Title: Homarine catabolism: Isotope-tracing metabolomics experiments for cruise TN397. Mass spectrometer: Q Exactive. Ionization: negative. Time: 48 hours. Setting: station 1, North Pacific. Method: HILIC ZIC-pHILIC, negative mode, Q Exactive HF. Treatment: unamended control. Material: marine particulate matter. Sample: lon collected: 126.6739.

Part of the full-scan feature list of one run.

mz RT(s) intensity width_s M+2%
146.0238 123 4.6e4 17 -
63.9913 123 4.5e4 5 -
61.1154 123 2.2e5 4 -
167.0342 123 5.0e4 5 -
115.0390 124 2.0e5 5 -
114.9352 124 1.2e5 35 -
199.0608 125 2.4e5 6 -
239.1399 125 7.7e4 42 -
99.0552 125 5.1e4 11 -
164.8992 126 1.1e5 6 -
179.0343 126 6.4e4 5 -
213.0887 126 6.4e4 7 -
193.1077 127 2.0e5 6 -
162.9021 127 1.6e5 7 -
105.0546 127 9.7e4 8 -
407.1561 127 6.3e4 9 -
175.0017 127 6.1e4 5 -
100.0028 127 4.4e4 5 -
76.9868 128 2.8e5 14 -
151.0392 128 8.4e4 9 -
139.9371 129 5.4e4 26 -
61.0041 130 1.3e5 9 -
191.0932 131 6.1e4 15 -
93.0273 131 5.4e4 13 -
227.0563 132 7.3e4 10 -
117.0910 132 5.0e4 52 -
215.0095 132 4.2e4 13 -
115.0754 133 1.9e5 52 -
108.0444 133 6.7e4 11 -
68.0242 133 4.8e4 7 -
116.9334 133 4.4e4 14 -
93.0002 133 5.2e5 5 -
92.0205 133 3.5e5 5 -
93.0178 133 2.4e5 5 -
91.9559 133 1.1e5 5 -
146.0544 133 5.3e4 6 -
131.0703 133 5.2e4 6 -
201.1242 133 4.8e4 8 -
74.9895 134 4.2e5 5 -
173.0449 134 2.3e5 6 -
114.9352 134 9.8e4 10 -
283.1188 134 9.3e4 8 -
157.0113 134 5.8e4 27 -
152.9854 135 9.5e4 7 -
150.0299 135 6.1e4 12 -
227.2016 135 4.4e4 11 -
265.1295 136 4.2e5 5 -
208.1101 136 3.1e5 5 -
187.0607 136 2.5e5 8 -
111.0077 136 2.3e5 5 -
245.0668 136 1.2e5 5 -
321.1191 136 1.0e5 5 -
365.1455 136 9.8e4 4 -
335.1351 136 9.4e4 9 -
183.0666 136 6.2e4 15 -
94.0035 136 5.6e4 11 -
229.0715 136 4.2e4 6 -
357.0618 137 5.4e5 4 -
129.0547 137 3.9e5 5 -
122.0349 137 2.9e5 10 -
117.0546 137 2.2e5 5 -
101.0233 137 1.5e5 8 -
127.0026 137 1.4e5 5 -
99.0440 137 1.4e5 5 -
113.0233 137 1.2e5 4 -
189.0401 137 1.1e5 5 -
201.0767 137 1.1e5 7 -
143.0704 137 1.0e5 15 -
111.0440 137 7.8e4 4 -
185.0451 137 7.3e4 4 -
221.1544 137 6.3e4 31 -
417.2286 137 6.1e4 7 -
238.1276 137 5.9e4 17 -
207.1024 137 5.4e4 12 -
203.0557 137 5.3e4 5 -
257.9392 137 5.0e4 10 -
159.0295 137 4.7e4 10 -
109.0284 137 4.3e4 5 -
99.0076 138 2.0e5 4 -
143.0341 138 7.9e4 8 -
97.0284 138 6.1e4 12 -
215.0559 139 1.2e5 7 -
134.0462 140 7.7e4 8 -
134.8937 141 4.4e4 7 -
137.0347 143 1.8e5 9 -
214.0805 143 7.9e4 10 -
141.0184 143 5.8e4 9 -
142.0400 143 5.0e4 21 -
239.1129 143 4.8e4 37 -
90.9702 144 7.4e4 41 -
170.9962 144 7.0e4 100 -
91.0209 144 3.5e5 47 -
169.0975 144 2.2e5 39 -
102.0549 144 1.9e5 148 -
146.9650 144 5.5e4 10 -
61.0174 146 4.8e5 7 -
248.7663 146 5.4e4 28 -
192.9808 146 4.7e4 11 -
91.0389 147 6.9e4 76 -
122.0237 148 9.2e4 12 -
109.9409 148 6.4e4 20 -
154.9977 149 7.9e4 14 -
158.0715 150 5.3e4 10 -
174.0666 150 5.0e4 8 -
183.0670 150 4.7e4 11 -
151.0505 150 4.5e4 10 -
84.0079 151 1.6e5 6 -
100.0029 151 4.8e4 37 -
158.0464 153 5.2e4 10 -
179.0568 153 4.3e4 5 -
61.0006 154 5.1e5 19 -
74.9926 154 6.4e4 25 -
101.0344 154 4.8e4 15 -
122.0349 154 2.8e5 8 -
80.0242 154 5.0e4 10 -
228.0696 154 4.5e4 17 -
61.0267 157 8.4e4 31 -
169.8332 158 1.3e5 6 -
214.0804 158 1.1e5 31 -
194.8552 159 5.5e4 5 -
562.8741 160 1.2e5 16 -
107.9330 160 5.9e4 10 -
148.0508 161 4.2e5 5 -
205.8669 161 3.7e5 7 -
122.0349 161 3.4e5 6 -
560.8757 161 2.8e5 14 -
146.0715 161 2.6e5 4 -
130.9302 161 2.3e5 7 -
76.9868 161 2.3e5 6 -
121.0397 161 2.3e5 22 -
134.8643 161 1.7e5 11 -
223.7980 161 1.6e5 9 -
214.8325 161 1.4e5 8 -
221.8003 161 1.3e5 8 -
198.0781 161 1.2e5 6 -
184.0622 161 1.2e5 10 -
132.9285 161 1.0e5 8 -
225.7958 161 1.0e5 8 -
204.0887 161 8.9e4 6 -
136.8621 161 8.5e4 8 -
294.8001 161 7.8e4 5 -
437.8024 161 7.3e4 5 -
117.0448 161 7.2e4 23 -
137.0459 161 6.7e4 58 -
176.0823 161 6.5e4 21 -
112.0505 161 6.5e4 37 -
164.0457 161 6.2e4 7 -
201.0889 161 6.0e4 7 -
134.0588 161 6.0e4 9 -
119.0354 161 5.9e4 4 -
94.0035 161 5.8e4 26 -
146.0463 161 5.7e4 14 -
155.0354 161 5.3e4 20 -
151.0505 161 4.7e4 5 -
123.9010 162 4.6e5 12 -
203.8686 162 4.5e5 7 -
132.8668 162 2.4e5 15 -
428.8371 162 1.9e5 9 -
426.8390 162 1.9e5 9 -
125.8992 162 1.9e5 8 -
346.8720 162 1.6e5 10 -
105.9349 162 1.3e5 10 -
61.0358 162 1.1e5 10 -
212.8345 162 1.0e5 10 -
348.8698 162 8.9e4 19 -
142.0401 162 8.2e4 9 -
207.8649 162 7.5e4 7 -
353.9013 162 6.5e4 10 -
115.9323 163 6.3e4 5 -
127.8963 163 6.0e4 15 -
171.8306 164 5.3e4 21 -
131.0435 164 4.9e4 5 -
61.0367 165 8.2e4 27 -
206.0463 165 4.2e4 15 -
98.9657 165 3.4e5 103 -
167.8360 166 1.2e5 16 -
183.0669 166 5.1e4 22 -
143.0705 167 4.8e4 6 -
61.0175 168 4.5e5 6 -
248.7664 168 5.2e4 6 -
211.9120 168 4.7e4 16 -
228.0697 169 5.6e4 14 -
149.0825 169 4.9e4 11 -
227.2015 169 4.4e4 8 -
211.0734 169 4.2e4 6 -
112.0141 170 5.6e4 27 -
63.9994 171 1.1e5 220 -
215.0094 171 5.3e4 13 -
115.0042 171 5.0e4 30 -
108.0444 172 4.4e4 12 -
115.0502 175 5.1e4 9 -
80.0242 175 4.6e4 5 -
122.0348 175 2.5e5 6 -
107.0240 176 2.8e5 23 -
158.0715 176 8.2e4 21 -
156.0558 176 8.0e4 21 -
146.0463 176 7.4e4 10 -
210.0781 176 6.5e4 6 -
142.0400 176 6.2e4 5 -
134.0462 176 5.2e4 10 -
